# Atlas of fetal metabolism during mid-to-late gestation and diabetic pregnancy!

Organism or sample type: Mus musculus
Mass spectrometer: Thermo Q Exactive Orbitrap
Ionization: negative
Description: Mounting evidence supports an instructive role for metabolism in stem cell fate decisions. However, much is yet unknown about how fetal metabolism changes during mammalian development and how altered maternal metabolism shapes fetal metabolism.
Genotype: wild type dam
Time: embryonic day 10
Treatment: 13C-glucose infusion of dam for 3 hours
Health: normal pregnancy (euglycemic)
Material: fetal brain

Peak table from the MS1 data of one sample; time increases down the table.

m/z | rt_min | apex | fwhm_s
165.0133 | 16.71 | 8.2e4 | 27
99.0413 | 16.71 | 7.9e4 | 37
188.9195 | 16.71 | 7.4e4 | 27
202.9516 | 16.71 | 6.9e4 | 20
144.9275 | 16.71 | 6.3e4 | 34
188.9549 | 16.71 | 6.1e4 | 27
158.9873 | 16.71 | 5.8e4 | 27
91.2421 | 16.71 | 5.5e4 | 40
166.9265 | 16.71 | 5.1e4 | 24
306.9213 | 16.71 | 4.7e4 | 34
114.9999 | 16.71 | 4.7e4 | 61
99.0049 | 16.71 | 4.0e4 | 34
166.9419 | 16.71 | 3.8e4 | 24
840.6976 | 16.76 | 2.4e5 | 17
734.7332 | 16.76 | 2.3e5 | 13
100.9968 | 16.76 | 1.9e5 | 30
206.9167 | 16.76 | 1.6e5 | 44
587.7958 | 16.76 | 9.2e4 | 14
204.8799 | 16.76 | 7.9e4 | 33
185.0354 | 16.76 | 7.0e4 | 13
144.9682 | 16.76 | 4.5e4 | 17
456.8584 | 16.82 | 1.6e5 | 20
359.8698 | 16.82 | 1.3e5 | 20
122.9544 | 16.82 | 1.3e5 | 23
100.9753 | 16.82 | 1.2e5 | 23
204.9016 | 16.82 | 1.1e5 | 13
204.9920 | 16.82 | 9.8e4 | 13
143.9901 | 16.82 | 4.7e4 | 37
253.9055 | 16.87 | 2.2e5 | 20
516.7968 | 16.87 | 2.1e5 | 17
424.8277 | 16.87 | 2.1e5 | 10
644.7429 | 16.87 | 2.1e5 | 13
293.8981 | 16.87 | 1.9e5 | 23
578.7710 | 16.87 | 1.9e5 | 16
660.7165 | 16.87 | 1.1e5 | 13
204.9213 | 16.87 | 1.0e5 | 20
290.8930 | 16.87 | 1.0e5 | 20
371.8459 | 16.87 | 1.0e5 | 16
375.8436 | 16.87 | 8.5e4 | 13
269.9007 | 16.87 | 8.1e4 | 20
